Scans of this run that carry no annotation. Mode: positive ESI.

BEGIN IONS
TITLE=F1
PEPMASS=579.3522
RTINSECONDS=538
184.8887 24
242.8465 12
579.3479 100
END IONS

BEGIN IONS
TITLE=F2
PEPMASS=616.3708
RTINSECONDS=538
140.0709 2
184.8897 3
240.2705 6
331.9514 4
393.9734 7
413.9745 4
415.9749 4
455.9938 3
475.9954 6
477.9816 5
540.0023 16
558.0062 3
616.3673 100
END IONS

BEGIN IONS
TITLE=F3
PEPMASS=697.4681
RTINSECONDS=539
184.8888 6
268.2767 4
697.4656 100
END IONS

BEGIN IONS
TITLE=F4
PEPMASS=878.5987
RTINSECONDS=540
254.2080 1
878.5983 100
END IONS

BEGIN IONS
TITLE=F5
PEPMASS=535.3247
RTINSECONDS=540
184.8902 3
256.2623 3
282.2779 7
299.3052 2
309.2802 2
419.2474 2
535.3237 100
END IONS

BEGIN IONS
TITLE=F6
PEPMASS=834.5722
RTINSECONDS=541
834.5717 100
END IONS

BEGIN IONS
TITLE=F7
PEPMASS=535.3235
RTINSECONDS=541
175.1484 16
184.8904 25
256.2624 20
282.2806 46
299.3063 17
495.2971 100
496.3069 61
535.3260 79
END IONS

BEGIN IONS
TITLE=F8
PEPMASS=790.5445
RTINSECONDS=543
790.5449 100
END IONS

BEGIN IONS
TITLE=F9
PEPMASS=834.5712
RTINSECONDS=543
834.5712 100
END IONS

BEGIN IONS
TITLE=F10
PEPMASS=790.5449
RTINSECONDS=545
284.8153 1
537.3414 1
790.5455 100
END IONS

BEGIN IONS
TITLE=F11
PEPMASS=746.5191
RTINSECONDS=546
475.3049 1
746.5192 100
END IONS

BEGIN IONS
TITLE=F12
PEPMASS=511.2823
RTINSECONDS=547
142.9384 100
144.9325 6
182.8956 7
184.8889 11
256.2628 13
283.2610 10
284.8182 6
END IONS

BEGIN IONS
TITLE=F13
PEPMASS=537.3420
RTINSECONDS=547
142.0271 3
184.8870 6
256.2629 3
281.2937 4
282.2799 18
283.2883 2
299.3025 5
537.3396 100
END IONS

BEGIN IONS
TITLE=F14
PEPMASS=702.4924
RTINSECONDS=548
184.8899 1
449.2922 1
702.4924 100
END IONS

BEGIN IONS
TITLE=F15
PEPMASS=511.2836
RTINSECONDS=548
142.9382 100
184.8878 12
256.2639 15
283.2648 10
511.2900 7
END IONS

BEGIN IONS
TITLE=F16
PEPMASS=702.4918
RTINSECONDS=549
184.8881 1
242.8458 1
346.7844 1
449.2800 1
702.4922 100
END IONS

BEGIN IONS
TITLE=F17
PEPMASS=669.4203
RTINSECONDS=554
80.9466 4
184.8891 9
284.8095 5
355.2599 3
446.7209 3
669.4209 100
END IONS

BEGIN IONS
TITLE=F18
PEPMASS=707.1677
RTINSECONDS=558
73.0458 2
184.8825 2
223.0653 2
225.0459 2
240.2663 2
281.0485 3
282.2929 3
283.2855 2
285.0094 2
299.0544 2
301.0556 2
355.0710 3
356.0659 3
357.0686 4
359.0278 2
361.0280 3
427.3159 4
428.3250 2
446.7165 2
705.4819 2
707.1696 100
END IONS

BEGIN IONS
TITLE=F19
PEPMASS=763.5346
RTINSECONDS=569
184.8898 6
284.8171 4
763.5383 100
END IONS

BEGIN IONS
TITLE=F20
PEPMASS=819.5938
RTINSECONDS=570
184.0708 11
184.8885 5
266.2837 7
284.8135 5
308.3038 12
819.5972 100
END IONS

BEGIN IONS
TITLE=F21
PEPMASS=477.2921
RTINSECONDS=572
147.1149 7
184.8873 6
251.0441 3
253.0432 100
254.0461 18
309.1042 50
310.1054 8
363.1749 5
365.1670 23
366.1685 8
421.2310 4
END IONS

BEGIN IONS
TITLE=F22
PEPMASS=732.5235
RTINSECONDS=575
284.8140 61
352.8022 39
357.2805 100
671.4816 32
716.5168 53
730.5210 42
END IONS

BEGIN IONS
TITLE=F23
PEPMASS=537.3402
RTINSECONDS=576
156.0728 2
182.8949 2
184.8883 4
256.2598 4
281.2959 3
282.2786 21
283.2779 5
284.2973 3
287.1527 2
299.3026 3
311.2924 2
365.1695 2
499.2680 2
537.3395 100
END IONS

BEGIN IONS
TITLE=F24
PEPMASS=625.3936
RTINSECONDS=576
475.9949 3
477.9905 5
540.0070 11
558.0171 4
622.0289 100
623.0319 23
625.3945 13
END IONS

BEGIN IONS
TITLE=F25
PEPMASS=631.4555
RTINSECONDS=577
184.8882 1
223.2027 1
237.2245 1
266.2487 1
284.8125 1
346.8050 1
357.0726 1
381.2686 1
437.1924 1
631.4545 100
END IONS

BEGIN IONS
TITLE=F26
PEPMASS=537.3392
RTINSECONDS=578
82.9454 2
90.9769 1
184.8843 2
198.8592 1
242.8471 2
256.2612 3
281.2916 3
282.2785 21
283.2730 3
299.3051 2
311.2937 4
355.0657 1
499.2737 4
537.3393 100
END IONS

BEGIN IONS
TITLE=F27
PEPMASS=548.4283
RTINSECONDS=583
184.8858 6
276.1949 12
284.8109 4
294.2053 23
295.2040 5
488.5148 6
548.4284 100
END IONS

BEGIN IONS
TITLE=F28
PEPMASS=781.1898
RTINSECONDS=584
223.0622 2
242.8545 1
281.0533 2
284.8150 2
286.0065 1
341.0163 1
342.7726 3
352.7998 2
355.0733 6
356.0730 6
357.0744 2
361.0253 1
371.0986 2
432.0823 2
447.1212 2
524.5059 3
713.4449 2
781.1892 100
END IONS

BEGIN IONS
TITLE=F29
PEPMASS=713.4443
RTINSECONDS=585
149.1324 4
158.0821 5
201.1646 5
215.1808 4
284.8161 8
322.2594 4
339.2702 6
414.2957 22
415.3009 13
416.3105 5
429.3235 5
430.3372 5
713.4492 100
END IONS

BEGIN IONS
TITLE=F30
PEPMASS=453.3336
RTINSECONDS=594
166.1232 5
184.8869 17
187.0359 100
188.0403 6
205.0464 9
450.2912 23
451.2865 8
453.3279 11
END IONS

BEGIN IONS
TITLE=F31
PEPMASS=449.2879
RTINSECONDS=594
80.9481 5
184.8879 12
187.0359 19
242.8431 5
337.1670 4
377.1964 3
449.2885 100
END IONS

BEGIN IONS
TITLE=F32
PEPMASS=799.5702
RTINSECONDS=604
242.8455 1
342.7699 1
799.5715 100
END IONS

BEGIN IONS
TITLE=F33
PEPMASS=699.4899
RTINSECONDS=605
80.9481 10
135.1140 7
211.1480 5
339.2679 12
355.0721 5
414.3015 21
415.3021 15
418.3158 5
419.2497 11
427.2577 23
457.2669 11
471.3384 30
472.3441 8
554.4467 5
669.4767 54
670.4839 19
671.4870 8
697.4705 6
699.4896 100
END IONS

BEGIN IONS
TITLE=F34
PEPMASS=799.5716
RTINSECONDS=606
190.8978 4
200.9495 4
216.9233 5
342.7716 5
471.3406 7
472.3482 3
635.4595 3
739.5043 4
799.5723 100
END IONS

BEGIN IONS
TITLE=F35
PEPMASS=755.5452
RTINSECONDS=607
184.8879 1
216.9228 1
284.8113 1
343.2109 1
471.3450 2
472.3514 1
699.4845 1
755.5449 100
END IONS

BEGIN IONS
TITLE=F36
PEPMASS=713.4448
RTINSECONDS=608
216.9225 6
342.7729 5
710.5342 6
711.5159 14
713.4469 100
END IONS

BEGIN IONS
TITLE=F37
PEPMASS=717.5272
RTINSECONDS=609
80.9480 4
184.8856 4
216.9236 4
226.9528 5
284.8117 4
342.7692 4
714.4534 35
714.5206 5
715.4437 18
717.5291 100
END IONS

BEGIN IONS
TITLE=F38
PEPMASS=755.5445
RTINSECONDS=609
80.9459 8
190.9018 5
226.9504 5
699.4850 8
755.5436 100
END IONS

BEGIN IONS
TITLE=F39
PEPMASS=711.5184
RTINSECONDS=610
242.8492 1
414.3022 1
454.2880 1
635.5086 1
636.5023 1
692.5297 1
709.1871 1
711.5186 100
END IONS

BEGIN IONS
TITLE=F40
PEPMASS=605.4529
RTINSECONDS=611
321.2390 77
322.2424 14
323.1920 5
323.2550 47
324.2578 11
325.2123 5
603.4406 6
603.4964 100
END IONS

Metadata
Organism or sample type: Homo sapiens
Acquired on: maXis
Preparation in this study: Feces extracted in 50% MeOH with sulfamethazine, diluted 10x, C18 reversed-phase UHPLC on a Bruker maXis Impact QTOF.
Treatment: no buffer
Method: C18 RP-UHPLC, Bruker maXis Impact
Extract: 50% methanol
Material: feces
Clinical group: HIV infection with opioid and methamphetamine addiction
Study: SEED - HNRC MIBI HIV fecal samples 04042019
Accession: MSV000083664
